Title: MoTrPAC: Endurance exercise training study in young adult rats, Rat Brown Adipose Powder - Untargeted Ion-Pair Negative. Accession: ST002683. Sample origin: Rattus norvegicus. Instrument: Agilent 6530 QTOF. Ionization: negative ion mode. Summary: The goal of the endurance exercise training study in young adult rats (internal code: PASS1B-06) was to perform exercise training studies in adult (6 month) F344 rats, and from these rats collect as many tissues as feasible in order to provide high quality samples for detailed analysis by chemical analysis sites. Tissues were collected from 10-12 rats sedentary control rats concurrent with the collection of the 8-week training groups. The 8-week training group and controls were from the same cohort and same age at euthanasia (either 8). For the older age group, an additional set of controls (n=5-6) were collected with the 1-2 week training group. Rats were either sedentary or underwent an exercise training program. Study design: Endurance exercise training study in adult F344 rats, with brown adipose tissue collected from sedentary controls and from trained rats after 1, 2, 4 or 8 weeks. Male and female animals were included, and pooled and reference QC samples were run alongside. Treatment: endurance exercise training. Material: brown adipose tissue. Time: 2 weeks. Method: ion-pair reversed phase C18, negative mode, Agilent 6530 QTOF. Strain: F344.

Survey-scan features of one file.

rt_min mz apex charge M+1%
5.97 292.925 4.3e4 - -
5.97 390.901 2.6e4 - -
5.97 630.819 2.4e4 1 3
5.97 532.841 2.4e4 - -
5.97 744.760 2.1e4 - -
5.97 216.930 1.7e4 - -
5.97 842.737 1.2e4 1 6
6.04 134.895 1.7e5 - -
6.04 136.892 6.0e4 - -
6.06 135.895 2.1e4 - -
6.09 399.948 1.1e4 - -
6.27 519.053 1.6e6 1 13
6.27 259.023 2.9e5 1 7
6.27 779.082 2.2e5 1 21
6.27 96.970 3.2e4 - -
6.27 1039.111 3.0e4 1 29
6.29 801.064 1.1e5 1 21
6.29 1061.093 1.1e5 1 29
6.29 541.034 5.3e4 1 15
6.29 356.999 3.2e4 1 10
6.29 1083.075 2.0e4 1 25
6.29 817.031 1.8e4 1 21
6.29 639.011 1.5e4 1 16
6.29 1077.060 1.4e4 1 31
6.29 78.960 1.1e4 - -
6.30 823.046 1.5e4 1 21
6.35 1010.027 2.0e5 1 25
6.35 980.016 9.2e4 1 21
6.35 955.972 9.1e4 1 19
6.35 1051.946 1.5e4 1 40
6.45 307.035 1.5e4 1 15
6.47 371.036 3.8e4 1 10
6.47 234.976 1.3e4 - -
6.49 89.025 2.3e4 - -
6.49 201.038 1.5e4 1 8
6.54 217.003 1.5e4 - -
6.55 489.042 1.9e4 1 18
6.55 289.033 1.9e4 1 9
6.57 549.063 3.5e4 1 17
6.59 519.053 4.2e5 1 13
6.59 541.034 7.5e4 1 15
6.59 525.073 5.9e4 1 9
6.59 378.981 1.6e4 1 9
6.59 281.005 1.3e4 - -
6.59 265.043 1.3e4 - -
6.59 563.017 1.2e4 1 17
6.59 547.054 1.2e4 - -
6.60 259.023 1.8e5 1 7
6.60 801.064 4.9e4 1 23
6.60 358.948 3.8e4 1 20
6.60 96.970 3.1e4 - -
6.60 823.046 2.2e4 1 26
6.60 356.999 2.1e4 1 9
6.60 1083.075 1.7e4 1 25
6.60 1061.092 1.6e4 1 30
6.60 639.010 1.4e4 1 17
6.60 921.022 1.2e4 1 29
6.60 807.082 1.2e4 - -
6.62 660.993 1.1e4 1 15
6.64 203.083 3.2e4 1 16
6.64 485.094 2.0e4 1 24
6.64 509.085 2.0e4 1 19
6.65 341.025 1.8e4 1 16
6.65 116.929 1.5e4 - -
6.70 453.018 3.8e4 1 9
6.70 713.047 2.3e4 1 19
6.70 462.977 1.3e4 - -
6.72 431.036 2.9e5 1 13
6.72 625.032 6.3e4 1 15
6.72 885.061 1.8e4 1 28
6.72 1079.055 1.3e4 1 25
6.72 819.027 1.2e4 1 20
6.74 797.045 5.0e4 1 18
6.74 991.040 2.5e4 1 26
6.74 270.932 2.2e4 1 16
6.74 985.024 1.5e4 1 23
6.74 440.990 1.4e4 - -
6.74 1179.019 1.3e4 1 36
6.75 343.021 1.7e6 1 7
6.75 171.007 7.4e5 1 4
6.75 537.016 1.6e5 1 11
6.75 709.029 1.2e5 1 14
6.75 78.960 9.9e4 - -
6.75 515.034 8.0e4 - -
6.75 903.024 4.3e4 1 18
6.75 897.007 2.9e4 1 18
6.75 1069.021 2.5e4 1 19
6.75 1091.004 2.4e4 1 38
6.75 472.063 2.0e4 1 16
6.75 552.984 1.9e4 1 13
6.75 1075.037 1.9e4 1 21
6.75 724.996 1.8e4 1 17
6.75 914.980 1.7e4 1 15
6.75 742.966 1.4e4 1 18
6.75 1108.975 1.2e4 1 29
6.75 570.954 1.2e4 1 16
6.75 398.940 1.1e4 1 12
6.77 731.011 2.1e4 1 15
6.77 1097.019 1.4e4 1 25
6.77 918.991 1.1e4 1 19
6.79 365.002 8.8e4 1 8
6.80 558.998 1.3e4 - -
6.82 297.036 3.4e4 1 9
6.82 330.973 1.3e4 - -
6.82 485.014 1.1e4 - -
6.84 103.040 1.5e4 - -
6.85 388.001 1.2e4 - -
6.89 478.015 3.8e5 1 17
6.89 387.940 2.8e4 1 14
6.89 385.942 2.6e4 - -
6.89 822.991 1.8e4 - -
6.89 809.027 1.1e4 1 30
6.90 306.028 2.0e6 1 13
6.90 613.063 4.4e5 1 26
6.90 635.041 3.7e5 1 26
6.90 272.046 5.4e4 1 14
6.90 651.005 4.5e4 1 26
6.90 607.036 4.1e4 1 21
6.90 964.054 3.5e4 1 43
6.90 958.038 3.3e4 1 39
6.90 668.973 2.1e4 1 31
6.90 300.001 1.6e4 - -
6.90 976.007 1.5e4 1 40
6.90 733.001 1.4e4 1 30
6.90 361.939 1.2e4 - -
6.90 143.024 1.1e4 - -
6.92 473.026 9.3e4 1 20
6.92 405.937 5.7e4 1 25
6.92 325.939 2.9e4 1 29
6.92 657.019 2.9e4 1 27
6.92 672.987 1.7e4 1 30
6.92 476.000 1.3e4 1 25
6.92 495.005 1.1e4 - -
6.92 729.997 1.1e4 1 31
6.94 328.006 1.0e5 1 13
6.94 165.992 5.0e4 - -
6.94 403.983 3.8e4 1 18
6.94 409.996 1.2e4 - -
6.94 485.970 1.1e4 - -
6.99 300.048 1.5e4 - -
7.05 299.006 1.5e4 - -
7.05 61.989 1.1e4 - -
7.09 381.009 1.3e4 1 19
7.10 116.929 1.9e4 - -
7.10 130.944 1.7e4 - -
7.10 141.017 1.4e4 - -
7.10 234.976 1.3e4 - -
7.12 217.003 3.2e4 - -
7.12 146.966 1.9e4 - -
7.17 834.116 3.5e4 1 31
7.19 601.079 2.3e4 1 18
7.19 1005.651 1.1e4 1 17
7.20 662.103 1.3e6 1 26
7.20 540.055 7.2e5 1 20
7.20 993.658 2.3e5 2 80
7.20 662.605 6.7e4 - -
7.20 932.633 1.9e4 2 86
7.24 762.030 2.3e4 1 39
7.25 760.078 6.9e4 1 28
7.25 744.105 4.7e4 1 30
7.25 684.084 4.5e4 1 24
7.25 1004.649 2.8e4 2 81
7.25 725.098 2.7e4 1 32
7.25 612.070 1.5e4 2 52
7.27 562.036 2.0e4 1 27
7.27 747.080 1.5e4 1 31
7.27 644.039 1.5e4 1 29
7.27 720.054 1.1e4 1 32
7.30 985.153 1.5e4 1 42
7.34 322.045 3.8e4 1 13
7.34 146.967 3.5e4 - -
7.34 61.989 2.1e4 - -
7.40 423.000 1.1e4 1 20
7.44 116.929 1.7e4 - -
7.45 171.987 1.1e4 - -
7.54 229.013 2.1e4 - -
7.54 350.110 1.6e4 1 17
7.54 87.010 1.6e4 - -
7.54 339.011 1.2e4 - -
7.62 59.015 1.1e4 - -
7.64 141.018 1.8e4 - -
7.69 146.967 3.3e4 - -
7.69 130.945 2.2e4 - -
7.70 378.099 3.8e4 1 18
7.70 299.007 1.8e4 - -
7.70 381.010 1.7e4 - -
7.70 423.000 1.4e4 - -
7.70 400.081 1.3e4 1 23
7.72 217.004 3.2e4 - -
7.72 214.182 1.7e4 - -
7.72 234.977 1.4e4 1 10
7.74 303.033 8.8e4 1 12
7.74 325.015 6.8e4 1 12
7.74 340.994 1.3e4 1 11
7.74 407.018 1.2e4 1 20
7.78 259.023 1.3e4 - -
7.82 96.970 1.5e4 - -
7.88 493.027 5.0e4 1 16
7.88 515.009 1.4e4 1 13
7.90 323.029 3.8e5 1 11
7.90 647.065 2.1e5 1 22
7.90 408.007 5.8e4 1 12
7.90 345.011 3.5e4 1 12
7.90 669.047 3.4e4 1 23
7.90 971.101 2.7e4 1 32
7.90 993.082 1.9e4 1 31
7.90 422.955 1.5e4 - -
7.90 420.999 1.5e4 1 12
7.90 405.032 1.1e4 1 20
8.00 780.121 1.3e4 1 40
8.02 431.987 2.3e4 1 13
8.02 1043.060 1.6e4 1 37
8.02 717.018 1.6e4 1 25
8.03 347.016 2.6e5 1 13
8.03 362.026 1.3e5 1 15
8.03 710.048 1.1e5 1 25
8.03 695.038 1.1e5 1 24
8.03 348.062 3.6e4 1 15
8.03 725.058 3.4e4 1 29
8.03 1058.070 2.7e4 1 43
8.03 1073.079 2.1e4 1 36
8.03 696.079 1.8e4 - -
8.03 732.028 1.8e4 1 33
8.03 1080.050 1.7e4 1 45
8.03 446.997 1.3e4 - -
8.03 1095.061 1.2e4 1 45
8.03 410.007 1.1e4 1 22
8.17 982.992 3.3e5 1 21
8.17 980.017 1.5e5 1 22
8.53 346.057 1.3e6 1 13
8.53 693.121 1.3e6 1 26
8.53 1040.184 4.5e5 1 38
8.53 1062.165 1.1e5 1 39
8.53 715.102 9.9e4 1 27
8.53 445.982 7.7e4 1 24
8.53 428.060 5.5e4 1 16
8.53 708.138 1.7e4 - -
8.55 565.168 9.6e4 1 23
8.55 431.034 7.5e4 1 16
8.55 409.052 4.5e4 1 16
8.55 218.104 4.5e4 1 11
8.55 1084.147 2.6e4 1 40
8.55 437.215 2.0e4 1 26
8.55 444.030 1.4e4 1 22
8.55 1078.134 1.4e4 1 43
8.55 587.150 1.3e4 1 21
8.57 281.100 2.8e4 1 16
8.57 61.989 2.8e4 - -
8.57 318.029 2.5e4 1 29
8.57 303.081 1.4e4 1 12
8.58 800.079 1.5e4 1 29
8.65 309.113 2.6e4 1 14
8.68 146.966 1.7e4 - -
8.98 328.045 1.4e4 1 11
9.05 633.126 1.4e5 1 26
9.05 655.108 2.1e4 1 26
9.05 649.094 1.6e4 1 28
9.05 958.207 1.1e4 1 56
9.07 611.145 1.6e6 1 27
9.12 554.123 3.6e4 1 26
9.13 822.181 4.1e4 - -
9.13 485.102 1.9e4 1 24
9.20 843.137 6.1e5 1 22
9.20 1054.173 3.7e5 1 28
9.20 1160.192 6.4e4 1 19
9.20 949.156 5.1e4 1 15
9.20 712.067 3.8e4 1 18
9.20 1194.864 1.9e4 1 25
9.20 1036.162 1.5e4 1 33
9.22 632.102 8.2e5 1 17
9.22 421.065 5.8e5 1 12
9.22 501.031 1.6e5 1 11
9.22 210.029 1.3e5 1 6
9.22 289.995 1.2e5 1 6
9.22 1159.690 9.7e4 1 31
9.22 948.655 9.3e4 1 23
9.22 78.960 8.7e4 - -
9.22 1054.674 6.2e4 2 166
9.22 614.090 5.1e4 1 15
9.22 825.126 4.1e4 1 24
9.22 96.970 3.2e4 - -
9.22 176.936 2.5e4 - -
9.22 192.018 1.9e4 - -
9.22 1195.197 1.7e4 1 13
9.22 1195.531 1.1e4 - -
9.23 403.054 1.6e4 1 16
9.27 1065.164 2.0e4 1 26
9.27 1170.680 2.0e4 1 35
9.27 959.645 1.7e4 1 23
9.27 1171.182 1.3e4 1 22
9.27 1065.665 1.1e4 1 22
9.28 865.118 6.9e4 1 24
9.28 1076.154 6.8e4 1 27
9.30 654.082 4.5e4 1 14
9.30 443.047 2.3e4 1 12
9.30 1098.135 1.7e4 1 29
9.31 887.101 1.4e4 1 24
9.33 613.141 1.4e5 1 25
9.33 824.177 1.1e4 - -
9.35 604.070 6.7e4 1 21
9.35 815.106 1.2e4 1 33
9.36 798.065 1.8e4 1 28
9.38 565.049 3.7e5 1 18
9.38 587.030 2.2e4 1 21
9.38 1131.103 1.1e4 1 39
9.40 1172.129 4.6e4 1 38
9.41 606.076 1.3e6 1 21
9.41 1194.111 1.8e4 1 36
9.43 628.057 8.0e4 1 21
9.43 839.092 2.9e4 1 27
9.45 713.034 1.4e4 1 22
9.46 535.037 2.6e4 1 19
9.55 588.075 5.0e4 1 19
9.58 146.966 2.0e4 - -
9.60 618.085 2.9e4 1 22
9.63 404.150 1.1e4 1 21
9.66 558.065 6.6e5 1 19
9.66 1117.135 5.4e4 1 37
9.66 643.042 4.4e4 1 21
9.66 1139.117 3.9e4 1 38
9.66 580.046 3.2e4 1 19
9.66 665.023 1.7e4 - -
9.66 1161.099 1.6e4 1 33
9.66 791.082 1.3e4 1 24
9.68 665.068 5.3e4 1 20
9.68 590.091 1.3e4 1 24
9.71 442.018 1.9e4 1 17
9.75 402.997 1.5e4 1 15
9.76 184.987 1.3e4 - -
9.78 827.046 1.1e4 1 30
9.78 764.051 1.1e4 1 25
9.78 928.062 1.1e4 1 31
9.80 742.070 2.0e5 1 26
9.80 357.090 5.5e4 1 16
9.80 620.021 2.3e4 1 20
9.80 862.020 1.3e4 1 29
9.81 840.037 8.0e4 1 25
9.81 938.005 1.7e4 1 25
9.81 455.057 1.5e4 1 13
9.81 959.987 1.4e4 - -
9.83 96.961 1.8e4 - -
9.85 762.086 7.2e4 1 28
9.85 784.067 4.4e4 1 25
9.85 882.036 1.8e4 1 32
9.85 194.928 1.1e4 - -
9.86 664.118 1.3e6 1 27
9.86 686.099 5.2e4 1 30
9.90 982.991 4.4e5 1 20
9.90 980.016 2.4e5 1 21
9.90 1004.111 4.2e4 1 35
9.90 1026.093 1.6e4 1 40
9.91 1091.146 1.1e5 1 40
9.91 338.989 8.0e4 1 8
9.91 1113.127 2.6e4 - -
9.91 523.990 1.5e4 1 26
9.93 426.023 8.5e5 1 15
9.93 766.018 1.2e5 1 23
9.93 572.080 1.0e5 1 18
9.93 1193.048 2.3e4 1 37
9.93 788.000 2.2e4 1 22
9.93 999.109 1.7e4 1 38
9.93 542.070 1.6e4 1 19
9.93 717.024 1.1e4 1 18
9.95 853.052 3.1e5 1 26
9.95 875.034 6.4e4 1 30
9.95 511.000 5.5e4 1 16
9.95 448.004 3.5e4 1 15
9.96 897.015 1.6e4 1 25
10.03 191.020 1.9e4 1 8
10.08 662.157 4.6e4 1 30
10.20 455.097 1.4e4 1 18
10.43 303.084 2.4e4 1 11
10.43 285.073 1.1e4 1 15
10.46 464.098 1.1e4 1 18
10.51 146.966 2.3e4 - -
10.55 408.130 2.6e5 1 22
10.55 345.134 1.1e5 1 21
10.55 691.275 9.6e4 1 49
10.55 61.989 4.6e4 - -
10.55 515.089 1.3e4 1 22
10.56 445.059 3.7e4 1 37
10.56 430.111 2.8e4 1 25
10.56 427.137 1.6e4 1 22
10.56 713.257 1.1e4 1 48
10.60 410.143 1.3e4 1 24
10.63 707.968 1.8e4 1 16
10.63 685.987 1.6e4 1 25
10.63 792.945 1.1e4 1 15
10.65 579.027 4.5e5 1 17
10.65 601.009 7.8e4 1 19
10.65 622.991 2.5e4 1 18
10.65 1181.042 2.1e4 1 35
10.65 1159.060 1.4e4 1 37
10.66 708.123 1.7e4 1 23
10.66 771.118 1.2e4 1 32
10.68 686.141 1.3e5 1 28
10.73 784.150 5.3e5 1 32
10.73 806.132 6.0e4 1 36
10.73 991.209 4.5e4 1 45
10.73 869.127 2.1e4 1 38
